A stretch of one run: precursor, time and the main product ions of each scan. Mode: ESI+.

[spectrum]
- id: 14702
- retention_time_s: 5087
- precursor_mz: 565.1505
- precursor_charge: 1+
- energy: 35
Mass	Height
271.1181	100
403.1616	3
433.1268	47
505.3804	3
506.9319	5
547.1097	19

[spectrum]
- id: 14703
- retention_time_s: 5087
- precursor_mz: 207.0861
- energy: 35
Mass	Height
69.0312	5
88.9638	17
109.0747	10
110.9224	9
128.9242	34
133.0640	43
144.9848	29
146.9849	25
149.0189	7
151.0384	92
161.0188	7
163.0438	5
165.0502	8
171.0907	4
176.0119	13
177.1142	17
179.0191	14
188.9815	100

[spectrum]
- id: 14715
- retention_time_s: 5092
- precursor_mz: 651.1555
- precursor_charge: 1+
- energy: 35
Mass	Height
271.1429	100
433.0714	4
475.0999	3
519.1395	64
565.0488	4

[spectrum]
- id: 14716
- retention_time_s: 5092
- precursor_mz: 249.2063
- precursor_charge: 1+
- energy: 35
Mass	Height
101.0561	5
115.0260	37
117.0107	19
173.1099	100
174.8043	11
188.9856	4
193.1630	4
203.0377	4
221.2388	3
230.9129	32
234.0953	3

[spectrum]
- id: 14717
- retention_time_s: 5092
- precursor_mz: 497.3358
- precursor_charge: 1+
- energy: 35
Mass	Height
185.0963	100
479.4879	64

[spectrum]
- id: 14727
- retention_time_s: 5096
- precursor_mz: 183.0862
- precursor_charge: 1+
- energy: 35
Mass	Height
68.8945	4
110.9939	3
128.9888	10
141.8899	4
146.9916	63
164.9135	100

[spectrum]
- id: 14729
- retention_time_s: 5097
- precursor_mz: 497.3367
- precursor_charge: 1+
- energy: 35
Mass	Height
185.1159	100
479.4630	73

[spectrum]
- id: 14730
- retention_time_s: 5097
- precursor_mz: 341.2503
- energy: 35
Mass	Height
121.0846	5
135.1586	7
137.0405	4
149.0884	6
151.0008	7
191.1727	4
203.1727	5
217.1915	8
231.1221	8
243.1810	26
245.0379	6
247.2845	7
257.1699	4
259.1024	6
285.1788	8
299.1541	4
305.1955	4
323.1925	100

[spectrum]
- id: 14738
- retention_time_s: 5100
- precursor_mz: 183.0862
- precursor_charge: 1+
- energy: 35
Mass	Height
68.9868	3
129.0099	10
142.0003	3
146.9521	60
165.0079	100

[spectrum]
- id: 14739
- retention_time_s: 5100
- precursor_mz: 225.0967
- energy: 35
Mass	Height
108.9262	3
146.9901	6
149.0762	3
165.1085	7
169.0796	8
179.2318	13
182.9649	17
183.9738	46
188.9766	14
196.9903	12
206.9626	100
208.1705	10
209.0973	7
210.1687	3

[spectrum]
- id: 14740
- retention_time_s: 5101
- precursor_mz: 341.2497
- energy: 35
Mass	Height
135.1017	6
149.0821	5
150.9942	10
189.1352	5
203.1467	8
205.2153	4
217.1294	12
229.1575	5
231.2086	8
243.0892	25
245.1701	8
247.2284	8
257.2362	8
259.0582	5
271.0826	5
285.2554	10
299.1705	7
323.2223	100

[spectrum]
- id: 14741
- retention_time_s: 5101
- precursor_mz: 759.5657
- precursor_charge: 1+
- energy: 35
Mass	Height
335.9556	34
337.1657	25
351.1838	48
409.1926	34
415.3871	32
460.3881	40
503.4917	85
563.1342	77
575.6673	25
600.9320	28
627.1669	26
706.4780	33
713.2176	100
715.4164	28
731.3491	59
735.9722	29
740.6758	48
741.7401	30

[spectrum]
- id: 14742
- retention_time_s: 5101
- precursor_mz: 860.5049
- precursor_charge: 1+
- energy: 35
Mass	Height
409.3960	8
461.1983	3
501.4757	100
609.5004	5
645.3768	34
705.7573	4

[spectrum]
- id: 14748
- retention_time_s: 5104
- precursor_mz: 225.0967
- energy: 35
Mass	Height
104.9660	7
147.0282	8
150.9520	5
162.9247	4
165.0073	10
167.0623	8
169.0972	9
178.8817	12
181.1656	6
183.1557	25
184.0231	32
189.1058	19
195.0385	5
197.1100	14
207.0003	100
208.1850	12
208.9856	5
210.0385	4

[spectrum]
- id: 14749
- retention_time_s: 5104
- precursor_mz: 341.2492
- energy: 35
Mass	Height
135.0898	7
151.0622	14
177.1446	6
189.1929	6
191.0418	11
203.0614	9
205.1748	6
217.1953	21
229.2191	7
231.1993	9
243.1630	29
245.1952	10
247.2827	8
257.1861	12
259.2370	6
271.1701	11
285.3202	14
323.3011	100

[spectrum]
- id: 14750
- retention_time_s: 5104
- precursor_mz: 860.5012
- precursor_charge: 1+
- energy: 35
Mass	Height
249.2855	4
307.1331	4
409.4686	8
419.4412	3
483.2477	10
501.4587	100
515.7400	5
519.2166	6
563.3970	5
584.1257	7
609.4799	20
627.2327	3
645.5128	51
663.4445	19
824.3426	14
842.2307	8
844.5339	4

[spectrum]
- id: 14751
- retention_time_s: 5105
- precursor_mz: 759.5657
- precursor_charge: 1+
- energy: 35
Mass	Height
340.8622	61
371.3132	30
376.9988	44
469.0653	37
503.0495	28
533.1337	56
554.1353	45
559.6291	31
561.5760	41
583.1609	36
607.4698	26
632.3975	32
655.5093	30
681.5053	32
715.2520	34
723.3466	42
740.9644	31
741.7951	100

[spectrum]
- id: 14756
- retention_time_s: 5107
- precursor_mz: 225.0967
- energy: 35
Mass	Height
104.8764	11
109.0228	7
137.0448	4
146.9499	16
151.1113	6
154.8912	5
164.9982	20
167.1251	7
169.0676	6
179.0668	15
181.0755	3
182.9149	12
183.9317	58
189.0430	21
197.1232	16
207.0608	100
208.1512	14
209.0980	8

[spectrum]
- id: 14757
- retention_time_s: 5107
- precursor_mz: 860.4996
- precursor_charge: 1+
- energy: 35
Mass	Height
387.3688	4
409.4176	5
457.5378	4
483.3381	13
501.3800	100
519.5155	5
525.9014	4
562.3078	4
587.6697	4
609.3032	6
626.8090	6
645.4268	55
678.1461	4
728.5092	4
804.3112	4
823.7757	5
825.1833	4
825.9955	6

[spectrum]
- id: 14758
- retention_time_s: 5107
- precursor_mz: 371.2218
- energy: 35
Mass	Height
132.9197	19
163.1840	6
165.1595	13
177.0525	17
191.0528	6
244.9973	7
265.1736	5
267.0341	11
283.1660	7
294.7326	5
310.3456	8
314.1716	7
325.2411	13
326.2082	6
336.2860	6
343.0803	6
353.2491	100
355.0181	14

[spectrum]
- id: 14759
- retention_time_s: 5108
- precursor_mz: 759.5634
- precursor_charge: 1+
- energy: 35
Mass	Height
313.1362	26
397.3838	27
415.2357	32
458.9873	24
487.0140	25
503.4453	71
514.1113	33
523.1365	28
545.4018	31
562.7255	38
574.5958	56
655.4290	34
678.5453	44
685.6182	60
699.5214	49
717.1382	46
729.1661	26
741.3384	100

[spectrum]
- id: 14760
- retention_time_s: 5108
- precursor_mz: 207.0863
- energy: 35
Mass	Height
88.9308	15
98.9454	4
111.0092	7
129.0202	24
133.0268	33
144.9662	21
146.9056	26
151.0339	78
161.2044	4
165.0512	3
175.0367	3
175.9984	12
177.0556	15
178.9927	11
189.0630	100
192.0397	3

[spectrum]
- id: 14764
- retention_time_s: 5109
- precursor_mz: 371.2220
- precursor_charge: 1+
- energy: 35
Mass	Height
132.9730	16
165.0586	16
177.0189	7
209.0901	7
213.1989	5
221.2274	5
237.1843	5
257.0991	6
271.1467	7
282.9904	15
297.1927	5
313.1193	9
327.1783	5
339.1733	5
342.7127	5
352.7238	13
353.3313	100
355.0959	20

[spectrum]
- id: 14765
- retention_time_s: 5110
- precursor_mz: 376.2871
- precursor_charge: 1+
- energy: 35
Mass	Height
119.9681	8
147.1907	20
150.9908	8
171.1101	9
183.0238	9
298.9573	16
312.7548	8
313.3694	14
317.3163	12
320.1221	26
331.7877	11
334.4016	10
340.4113	12
341.1529	18
342.2770	16
358.1841	100
359.1823	45
366.9470	38

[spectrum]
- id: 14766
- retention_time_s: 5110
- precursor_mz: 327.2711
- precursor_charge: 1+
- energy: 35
Mass	Height
137.0126	4
174.9044	7
229.1269	4
251.0232	18
252.9086	25
255.1012	5
261.1251	9
269.3379	6
270.2296	6
283.2256	5
285.2061	4
288.1107	4
293.1932	8
297.2972	9
298.1461	3
301.2423	6
311.0846	100
312.1844	4

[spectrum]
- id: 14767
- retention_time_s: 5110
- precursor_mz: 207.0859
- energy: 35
Mass	Height
68.9940	6
82.8818	4
89.0187	17
110.9080	10
128.9012	36
133.0580	35
145.0744	18
146.9366	25
149.0798	4
151.0788	67
161.0857	7
165.1652	5
175.0532	4
176.0847	9
177.1113	14
179.0453	11
188.9989	100
192.1322	4

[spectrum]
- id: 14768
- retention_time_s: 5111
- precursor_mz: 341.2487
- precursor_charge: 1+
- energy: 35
Mass	Height
177.0434	14
191.1006	5
221.1009	4
227.2022	5
245.1987	26
259.0112	5
269.1583	4
287.1699	4
307.2634	9
314.3510	8
325.2540	100

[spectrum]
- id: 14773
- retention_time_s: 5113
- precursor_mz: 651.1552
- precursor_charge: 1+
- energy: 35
Mass	Height
271.0332	100
433.0770	5
475.1019	3
519.0964	68
565.0654	5

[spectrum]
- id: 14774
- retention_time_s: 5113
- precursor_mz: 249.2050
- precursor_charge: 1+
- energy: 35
Mass	Height
105.0437	44
114.9090	11
116.9561	6
122.9447	100
173.0542	39
231.0630	8

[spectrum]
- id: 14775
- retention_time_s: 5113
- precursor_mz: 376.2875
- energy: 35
Mass	Height
132.9543	10
191.1688	24
230.1455	12
262.2315	8
269.2197	12
291.2711	13
305.1003	14
317.7000	8
319.3650	8
322.9895	9
326.7152	13
329.3431	9
333.0736	14
340.3053	27
341.1405	14
348.0388	17
358.1114	100
359.0575	57

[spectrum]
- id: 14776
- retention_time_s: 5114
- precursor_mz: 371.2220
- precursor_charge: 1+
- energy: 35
Mass	Height
133.1244	13
161.1667	7
165.1100	20
177.1358	9
189.1607	7
221.2093	9
253.2082	8
255.0909	6
271.3139	7
281.3291	7
297.2699	6
313.2270	10
324.1918	6
325.4042	16
327.2483	12
353.2923	100
354.2570	8
355.0780	21

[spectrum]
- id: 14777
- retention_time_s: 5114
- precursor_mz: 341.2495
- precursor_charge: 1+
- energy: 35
Mass	Height
163.0324	3
177.1422	10
191.0582	5
221.1648	4
227.0961	3
243.1085	4
245.0933	21
247.2938	5
259.2249	4
261.1933	4
307.1952	7
314.3292	12
315.3834	5
325.2345	100

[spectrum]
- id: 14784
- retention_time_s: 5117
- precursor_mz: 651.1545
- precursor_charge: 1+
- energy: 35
Mass	Height
271.0495	100
433.1478	6
475.0634	4
519.0593	61
565.2226	5

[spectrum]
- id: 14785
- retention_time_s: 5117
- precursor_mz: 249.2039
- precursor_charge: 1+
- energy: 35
Mass	Height
104.9826	46
114.9552	6
122.9763	100
173.0049	21

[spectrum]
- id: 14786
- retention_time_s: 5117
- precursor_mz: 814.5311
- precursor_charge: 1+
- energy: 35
Mass	Height
287.1444	28
311.1855	25
318.1329	35
331.3835	22
499.2785	23
593.0004	25
597.4560	29
605.9835	37
608.5284	26
617.1922	93
652.0721	100
662.4818	24
695.2435	23
710.4448	42
733.3033	31
756.4556	42
778.1135	27
796.7103	73

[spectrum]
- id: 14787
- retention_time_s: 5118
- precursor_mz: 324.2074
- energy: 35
Mass	Height
211.9677	4
268.1837	100

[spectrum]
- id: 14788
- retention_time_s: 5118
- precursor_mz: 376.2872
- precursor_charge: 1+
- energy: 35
Mass	Height
147.0383	56
195.0764	26
213.0949	16
217.1626	65
240.9658	20
258.9706	24
288.8628	65
297.3239	47
313.1605	15
316.3718	21
317.2421	50
327.1902	40
330.2051	80
334.1071	14
341.4101	33
345.6659	25
357.6730	100
360.1716	55

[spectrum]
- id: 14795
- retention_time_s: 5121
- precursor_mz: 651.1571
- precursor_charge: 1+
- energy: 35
Mass	Height
271.1232	100
403.2451	3
433.0924	6
519.1691	66
565.1185	8

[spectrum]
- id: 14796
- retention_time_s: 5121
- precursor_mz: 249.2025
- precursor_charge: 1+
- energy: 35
Mass	Height
104.9352	50
114.9035	5
122.9615	100
173.1062	12

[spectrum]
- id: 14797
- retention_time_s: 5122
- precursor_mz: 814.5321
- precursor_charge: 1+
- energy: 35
Mass	Height
306.9556	29
349.2749	26
454.3652	44
482.5146	29
539.1837	100
556.6167	48
578.5728	31
599.1932	38
608.3314	63
610.6240	61
620.2626	37
624.1689	36
657.4030	65
668.7739	49
679.5297	31
778.0819	26
796.3841	56
797.3353	66

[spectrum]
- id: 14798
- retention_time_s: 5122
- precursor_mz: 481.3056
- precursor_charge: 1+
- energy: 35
Mass	Height
339.3831	65
419.2669	4
463.2313	100

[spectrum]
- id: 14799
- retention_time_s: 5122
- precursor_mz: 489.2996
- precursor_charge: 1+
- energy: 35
Mass	Height
180.8603	20
201.0412	11
202.9525	32
267.2081	10
283.1831	12
295.1469	47
296.1891	10
325.3285	10
341.1161	9
391.3519	11
415.1512	15
443.6556	12
453.7563	9
457.6895	9
458.7249	12
466.3116	10
470.7092	15
471.3984	100

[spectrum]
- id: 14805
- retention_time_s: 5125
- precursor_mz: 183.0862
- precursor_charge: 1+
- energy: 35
Mass	Height
68.9445	3
110.9882	3
128.9584	11
146.9667	63
164.9962	100

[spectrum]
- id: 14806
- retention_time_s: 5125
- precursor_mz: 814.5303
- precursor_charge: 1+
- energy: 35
Mass	Height
289.1755	44
324.7664	40
346.0956	40
380.1832	74
427.2285	47
488.3165	47
494.3112	60
556.1111	67
566.3289	66
600.3793	56
634.6832	100
652.6391	91
682.4732	45
691.5208	45
709.2797	39
754.4600	47
778.2217	75
796.2744	59

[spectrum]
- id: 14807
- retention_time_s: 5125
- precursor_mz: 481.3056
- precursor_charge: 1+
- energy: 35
Mass	Height
339.3612	92
419.1513	11
462.5366	8
463.1604	100

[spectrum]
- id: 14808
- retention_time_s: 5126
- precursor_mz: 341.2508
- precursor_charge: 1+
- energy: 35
Mass	Height
120.9950	5
135.0900	5
149.0972	3
151.0498	3
191.1207	4
217.1776	5
231.1346	5
243.0724	11
245.1700	5
247.2280	5
299.3400	3
305.1809	4
313.2829	3
323.2400	100

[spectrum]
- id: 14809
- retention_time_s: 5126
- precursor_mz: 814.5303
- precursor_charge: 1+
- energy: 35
Mass	Height
289.1098	27
305.1687	22
374.2278	44
385.1946	36
389.0931	28
411.3779	34
505.5316	44
513.4394	29
569.4117	32
603.5934	37
635.4564	27
653.2036	100
717.2189	76
741.1879	63
755.4981	22
769.6418	26
783.4261	24
797.3441	96

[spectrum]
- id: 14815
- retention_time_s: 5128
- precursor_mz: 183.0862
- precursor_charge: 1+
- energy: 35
Mass	Height
68.9697	4
111.0161	3
128.9233	11
146.9567	62
164.9682	100

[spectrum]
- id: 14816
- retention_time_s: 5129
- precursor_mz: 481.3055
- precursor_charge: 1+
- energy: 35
Mass	Height
339.2997	76
419.0874	7
463.1473	100

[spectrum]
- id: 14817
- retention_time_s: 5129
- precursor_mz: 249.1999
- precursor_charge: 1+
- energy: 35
Mass	Height
104.9520	44
122.9407	100
173.0060	12

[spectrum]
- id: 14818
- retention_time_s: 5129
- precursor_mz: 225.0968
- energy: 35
Mass	Height
104.9998	11
141.0265	5
146.9912	14
161.0196	5
163.0496	6
164.9569	20
167.1422	7
169.0600	6
179.0916	16
181.1065	7
182.9604	24
183.9034	54
189.0902	13
197.2336	16
207.0436	100
208.1209	13
209.0065	5
210.0919	8

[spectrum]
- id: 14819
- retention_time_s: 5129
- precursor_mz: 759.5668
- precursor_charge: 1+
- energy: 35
Mass	Height
383.1586	37
388.4457	38
491.2165	60
523.3427	31
559.3888	98
577.5564	33
579.5112	37
583.3138	36
594.4383	52
597.5829	57
613.1873	51
662.5561	51
673.5930	100
706.2558	49
713.6891	73
723.9134	35
740.7098	50
741.7361	92

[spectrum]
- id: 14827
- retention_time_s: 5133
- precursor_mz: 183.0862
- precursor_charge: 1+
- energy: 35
Mass	Height
68.8840	4
110.9721	3
129.0087	11
146.9756	57
165.0061	100

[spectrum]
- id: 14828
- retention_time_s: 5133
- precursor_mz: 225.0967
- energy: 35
Mass	Height
105.1184	4
108.9849	3
147.0450	6
155.0662	5
163.0114	4
165.0890	11
166.9334	4
169.0782	5
179.0793	14
181.0672	3
182.1355	5
183.9453	26
188.9771	12
195.1579	3
197.1501	19
207.0269	100
208.2583	7
209.1169	6

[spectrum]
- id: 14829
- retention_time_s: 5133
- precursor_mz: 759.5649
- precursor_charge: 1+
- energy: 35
Mass	Height
301.0304	21
318.2927	21
344.2000	21
367.2564	17
375.3204	14
383.1055	17
407.4740	28
485.4474	25
524.1535	31
541.3185	22
617.0992	22
650.7313	41
673.1496	35
713.2298	16
723.0500	33
728.1429	14
736.4099	14
741.5944	100

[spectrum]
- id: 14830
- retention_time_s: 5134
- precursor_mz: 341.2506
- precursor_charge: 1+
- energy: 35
Mass	Height
121.0090	5
135.0429	4
149.0924	4
231.1297	4
243.1602	6
247.1963	7
305.1895	3
323.3226	100

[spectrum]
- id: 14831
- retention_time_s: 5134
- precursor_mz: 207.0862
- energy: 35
Mass	Height
69.0098	7
82.9521	4
89.0259	13
110.9783	7
128.9468	23
132.9738	40
144.9640	22
146.9774	21
149.0485	4
150.9821	73
161.2042	4
165.0977	4
175.0068	7
176.0103	42
177.0704	26
179.0681	20
188.9735	100
192.0065	11

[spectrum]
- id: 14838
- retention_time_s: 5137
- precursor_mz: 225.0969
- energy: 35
Mass	Height
104.8999	5
122.9782	4
137.0715	4
147.0194	9
149.0798	5
155.0877	4
165.0953	6
169.1851	5
176.9725	7
179.1079	21
181.2330	5
182.9375	13
183.9404	46
189.0130	13
195.0110	5
197.1248	19
206.9695	100
208.9759	6

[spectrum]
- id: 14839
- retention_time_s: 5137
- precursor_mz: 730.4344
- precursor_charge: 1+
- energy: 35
Mass	Height
269.0551	10
417.4120	11
427.3572	9
435.3610	10
469.4213	8
497.8520	13
500.0019	8
533.2949	100
548.6501	6
585.2169	12
630.0074	11
656.1039	12
671.5779	10
677.2355	16
682.3007	8
694.0381	19
695.2030	21
712.5954	35

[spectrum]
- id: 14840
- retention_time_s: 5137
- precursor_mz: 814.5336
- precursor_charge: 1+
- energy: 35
Mass	Height
283.0699	21
317.3365	20
385.2224	22
503.1976	26
513.3105	73
521.4440	48
625.5752	30
635.3552	39
653.6236	28
655.1212	25
683.0654	19
689.4794	37
741.7380	27
743.6644	18
751.2163	44
772.0484	21
780.0825	41
797.0878	100

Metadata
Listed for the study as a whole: Petroselinum crispum, blank sample
MS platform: LTQ-FT (Thermo Fisher Scientific)
This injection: treatment: greenhouse grown, 15N labeled; cultivar: Paramount; organism: Petroselinum crispum
Data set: LC-MS analysis of parsley
